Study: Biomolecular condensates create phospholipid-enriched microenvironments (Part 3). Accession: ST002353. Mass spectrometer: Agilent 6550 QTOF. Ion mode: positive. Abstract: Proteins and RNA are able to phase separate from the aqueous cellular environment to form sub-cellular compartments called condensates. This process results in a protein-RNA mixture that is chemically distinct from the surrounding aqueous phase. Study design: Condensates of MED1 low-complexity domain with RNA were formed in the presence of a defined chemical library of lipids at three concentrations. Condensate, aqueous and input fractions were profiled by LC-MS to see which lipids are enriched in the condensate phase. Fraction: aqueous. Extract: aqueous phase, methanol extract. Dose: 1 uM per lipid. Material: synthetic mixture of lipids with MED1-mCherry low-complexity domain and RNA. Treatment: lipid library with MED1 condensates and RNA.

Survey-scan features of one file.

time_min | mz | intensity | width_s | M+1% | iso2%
25.85 | 389.033 | 2.9e3 | 12 | - | -
25.85 | 270.248 | 2.8e3 | 15 | - | -
25.86 | 285.211 | 9.0e3 | 25 | - | -
25.86 | 667.108 | 5.0e3 | 15 | - | -
25.86 | 207.136 | 4.2e3 | 22 | - | -
25.86 | 229.152 | 3.6e3 | 20 | - | -
25.86 | 214.150 | 2.8e3 | 22 | - | -
25.86 | 317.207 | 2.6e3 | 13 | - | -
25.86 | 397.233 | 2.2e3 | 14 | - | -
25.86 | 73.074 | 2.1e3 | 7 | - | -
25.88 | 353.035 | 1.7e4 | 20 | 13 | -
25.88 | 255.193 | 4.6e3 | 16 | - | -
25.88 | 395.314 | 2.6e3 | 11 | - | -
25.88 | 358.257 | 2.4e3 | 6 | - | -
25.88 | 410.998 | 2.3e3 | 16 | - | -
25.88 | 91.053 | 2.0e3 | 5 | - | -
25.90 | 367.051 | 1.2e4 | 19 | - | -
25.90 | 123.079 | 7.8e3 | 40 | - | -
25.90 | 681.123 | 4.7e3 | 15 | - | -
25.90 | 226.187 | 4.7e3 | 15 | - | -
25.90 | 169.121 | 4.1e3 | 20 | - | -
25.90 | 319.161 | 3.0e3 | 6 | - | -
25.90 | 299.259 | 2.9e3 | 22 | - | -
25.90 | 705.065 | 2.4e3 | 5 | - | -
25.90 | 354.308 | 2.3e3 | 20 | - | -
25.91 | 337.236 | 1.4e4 | 37 | - | -
25.91 | 173.090 | 1.2e4 | 27 | - | -
25.91 | 385.131 | 4.8e3 | 29 | - | -
25.91 | 387.252 | 3.3e3 | 26 | - | -
25.91 | 327.297 | 2.7e3 | 17 | - | -
25.93 | 195.173 | 5.9e3 | 36 | - | -
25.93 | 371.199 | 5.2e3 | 8 | - | -
25.93 | 683.083 | 5.1e3 | 13 | - | -
25.93 | 357.203 | 4.6e3 | 22 | - | -
25.93 | 301.179 | 4.1e3 | 6 | - | -
25.93 | 259.142 | 3.8e3 | 8 | - | -
25.93 | 462.115 | 3.6e3 | 15 | - | -
25.93 | 371.317 | 2.8e3 | 24 | - | -
25.95 | 381.237 | 2.0e4 | 39 | 24 | -
25.95 | 187.071 | 1.6e4 | 24 | - | -
25.95 | 349.306 | 6.4e3 | 27 | - | -
25.95 | 697.098 | 4.6e3 | 10 | - | -
25.95 | 401.211 | 4.2e3 | 26 | - | -
25.95 | 355.292 | 3.9e3 | 28 | - | -
25.95 | 425.298 | 3.7e3 | 33 | - | -
25.95 | 85.064 | 3.3e3 | 23 | - | -
25.95 | 245.145 | 2.8e3 | 8 | - | -
25.95 | 180.108 | 2.8e3 | 13 | - | -
25.96 | 343.222 | 4.6e4 | 22 | 24 | -
25.96 | 461.357 | 1.9e4 | 101 | 33 | -
25.96 | 367.256 | 1.5e4 | 82 | 32 | -
25.96 | 337.212 | 1.4e4 | 36 | - | -
25.96 | 143.115 | 1.2e4 | 17 | - | -
25.96 | 327.216 | 9.9e3 | 5 | - | -
25.96 | 149.129 | 8.9e3 | 15 | - | -
25.96 | 361.085 | 4.9e3 | 9 | - | -
25.96 | 397.268 | 4.4e3 | 30 | - | -
25.96 | 721.039 | 3.2e3 | 7 | - | -
25.98 | 184.144 | 4.1e4 | 7 | - | -
25.98 | 198.159 | 3.1e4 | 9 | - | -
25.98 | 139.120 | 1.3e4 | 7 | - | -
25.98 | 129.101 | 1.2e4 | 14 | - | -
25.98 | 156.076 | 1.1e4 | 8 | - | -
25.98 | 317.114 | 9.6e3 | 11 | - | -
25.98 | 225.052 | 9.1e3 | 9 | - | -
25.98 | 242.283 | 8.2e3 | 9 | - | -
25.98 | 261.160 | 7.3e3 | 9 | - | -
25.98 | 411.285 | 7.1e3 | 39 | 30 | -
25.98 | 130.097 | 5.9e3 | 9 | - | -
25.98 | 699.057 | 5.8e3 | 6 | - | -
25.98 | 327.260 | 5.0e3 | 31 | - | -
25.98 | 313.246 | 4.9e3 | 21 | - | -
25.98 | 713.072 | 4.5e3 | 6 | - | -
25.98 | 415.244 | 3.7e3 | 28 | - | -
25.98 | 153.136 | 3.5e3 | 8 | - | -
26.00 | 363.157 | 4.9e4 | 18 | 20 | -
26.00 | 349.141 | 4.7e4 | 17 | 21 | -
26.00 | 331.130 | 4.2e4 | 18 | 20 | -
26.00 | 178.123 | 3.4e4 | 4 | - | -
26.00 | 192.137 | 3.0e4 | 4 | - | -
26.00 | 369.009 | 3.0e4 | 6 | 12 | 16
26.00 | 124.111 | 2.8e4 | 4 | - | -
26.00 | 176.139 | 2.7e4 | 17 | - | -
26.00 | 383.025 | 2.2e4 | 6 | - | -
26.00 | 263.104 | 2.2e4 | 11 | 16 | -
26.00 | 130.158 | 2.2e4 | 6 | - | -
26.00 | 38.961 | 1.8e4 | 8 | - | -
26.00 | 206.140 | 1.8e4 | 6 | - | -
26.00 | 136.939 | 1.8e4 | 4 | - | -
26.00 | 125.107 | 1.6e4 | 4 | - | -
26.00 | 122.096 | 1.4e4 | 18 | - | -
26.00 | 97.074 | 1.1e4 | 5 | - | -
26.00 | 339.310 | 1.1e4 | 4 | - | -
26.00 | 406.965 | 9.7e3 | 4 | - | -
26.00 | 136.111 | 9.3e3 | 5 | - | -
26.00 | 132.101 | 9.2e3 | 5 | - | -
26.00 | 295.127 | 8.6e3 | 10 | - | -
26.00 | 289.191 | 8.2e3 | 10 | - | -
26.00 | 196.143 | 6.1e3 | 11 | - | -
26.00 | 212.174 | 5.3e3 | 17 | - | -
26.00 | 383.964 | 5.3e3 | 9 | - | -
26.00 | 128.080 | 5.2e3 | 6 | - | -
26.00 | 273.048 | 5.1e3 | 5 | - | -
26.00 | 208.134 | 5.0e3 | 6 | - | -
26.00 | 129.063 | 4.7e3 | 18 | - | -
26.00 | 147.113 | 4.6e3 | 11 | - | -
26.00 | 150.128 | 4.1e3 | 5 | - | -
26.00 | 252.161 | 3.5e3 | 8 | - | -
26.00 | 347.297 | 3.4e3 | 27 | - | -
26.01 | 86.095 | 5.0e4 | 5 | - | -
26.01 | 74.095 | 4.7e4 | 5 | - | -
26.01 | 88.111 | 4.1e4 | 4 | - | -
26.01 | 330.227 | 4.1e4 | 5 | - | -
26.01 | 113.106 | 3.0e4 | 6 | - | -
26.01 | 116.142 | 2.9e4 | 4 | - | -
26.01 | 324.217 | 2.5e4 | 11 | - | -
26.01 | 350.268 | 2.3e4 | 3 | - | -
26.01 | 366.262 | 2.0e4 | 4 | - | -
26.01 | 128.117 | 2.0e4 | 6 | - | -
26.01 | 354.258 | 2.0e4 | 6 | - | -
26.01 | 398.289 | 1.9e4 | 4 | - | -
26.01 | 298.237 | 1.7e4 | 5 | - | -
26.01 | 138.127 | 1.7e4 | 4 | - | -
26.01 | 110.095 | 1.6e4 | 4 | - | -
26.01 | 142.133 | 1.5e4 | 4 | - | -
26.01 | 368.243 | 1.3e4 | 7 | - | -
26.01 | 661.100 | 1.2e4 | 10 | - | -
26.01 | 162.128 | 8.5e3 | 4 | - | -
26.01 | 675.115 | 7.8e3 | 9 | - | -
26.01 | 317.126 | 6.8e3 | 9 | - | -
26.01 | 60.078 | 5.2e3 | 14 | - | -
26.01 | 194.119 | 3.5e3 | 25 | - | -
26.03 | 100.086 | 2.6e4 | 8 | - | -
26.03 | 121.050 | 1.1e4 | 48 | - | -
26.03 | 260.185 | 9.4e3 | 6 | - | -
26.03 | 355.224 | 7.1e3 | 40 | - | -
26.05 | 357.242 | 2.0e4 | 14 | - | -
26.05 | 645.125 | 1.7e4 | 21 | - | -
26.05 | 659.140 | 1.1e4 | 12 | - | -
26.06 | 346.009 | 4.1e4 | 40 | - | -
26.06 | 141.091 | 3.1e4 | 11 | - | -
26.06 | 138.091 | 2.4e4 | 24 | - | -
26.06 | 109.101 | 1.3e4 | 10 | - | -
26.06 | 386.256 | 1.2e4 | 11 | - | -
26.06 | 123.081 | 1.1e4 | 8 | - | -
26.06 | 274.202 | 8.2e3 | 16 | - | -
26.06 | 273.182 | 7.8e3 | 30 | - | -
26.06 | 298.203 | 7.6e3 | 9 | - | -
26.08 | 349.136 | 3.5e4 | 11 | - | -
26.08 | 342.221 | 2.7e4 | 11 | - | -
26.08 | 256.184 | 1.3e4 | 11 | - | -
26.08 | 231.167 | 9.5e3 | 11 | - | -
26.08 | 297.216 | 8.7e3 | 12 | - | -
26.10 | 195.131 | 1.7e4 | 11 | - | -
26.10 | 245.183 | 1.3e4 | 14 | - | -
26.10 | 211.126 | 1.1e4 | 11 | - | -
26.10 | 241.140 | 8.9e3 | 11 | - | -
26.10 | 191.136 | 8.8e3 | 11 | - | -
26.10 | 274.197 | 8.6e3 | 11 | - | -
26.10 | 170.083 | 8.1e3 | 11 | - | -
26.10 | 268.156 | 7.9e3 | 14 | - | -
26.10 | 166.088 | 7.5e3 | 11 | - | -
26.11 | 299.163 | 3.3e4 | 9 | 24 | -
26.11 | 204.113 | 3.2e4 | 10 | - | -
26.11 | 224.129 | 3.2e4 | 9 | - | -
26.11 | 342.227 | 2.6e4 | 9 | - | -
26.11 | 227.201 | 2.4e4 | 9 | - | -
26.11 | 239.128 | 2.3e4 | 9 | - | -
26.11 | 210.194 | 2.2e4 | 9 | - | -
26.11 | 255.233 | 2.1e4 | 9 | - | -
26.11 | 205.087 | 2.1e4 | 9 | - | -
26.11 | 341.198 | 2.0e4 | 9 | - | -
26.11 | 267.195 | 1.9e4 | 10 | - | -
26.11 | 269.248 | 1.8e4 | 9 | - | -
26.11 | 95.086 | 1.7e4 | 9 | - | -
26.11 | 153.091 | 1.6e4 | 9 | - | -
26.11 | 195.138 | 1.6e4 | 9 | - | -
26.11 | 175.112 | 1.6e4 | 9 | - | -
26.11 | 280.163 | 1.4e4 | 9 | - | -
26.11 | 292.199 | 1.3e4 | 9 | - | -
26.11 | 282.244 | 1.3e4 | 11 | - | -
26.11 | 242.175 | 1.2e4 | 10 | - | -
26.11 | 281.210 | 1.1e4 | 9 | - | -
26.11 | 227.129 | 1.1e4 | 11 | - | -
26.11 | 167.107 | 1.1e4 | 9 | - | -
26.11 | 264.242 | 1.1e4 | 10 | - | -
26.11 | 275.166 | 1.1e4 | 9 | - | -
26.11 | 313.147 | 1.0e4 | 8 | - | -
26.11 | 247.169 | 1.0e4 | 9 | - | -
26.11 | 261.185 | 9.7e3 | 10 | - | -
26.11 | 167.071 | 9.5e3 | 9 | - | -
26.11 | 228.233 | 9.4e3 | 9 | - | -
26.11 | 109.066 | 9.3e3 | 8 | - | -
26.11 | 177.056 | 8.5e3 | 9 | - | -
26.11 | 199.096 | 8.4e3 | 10 | - | -
26.11 | 241.179 | 8.0e3 | 14 | - | -
26.11 | 303.269 | 7.8e3 | 9 | - | -
26.11 | 157.086 | 7.3e3 | 8 | - | -
26.11 | 193.158 | 6.8e3 | 10 | - | -
26.11 | 113.060 | 6.8e3 | 13 | - | -
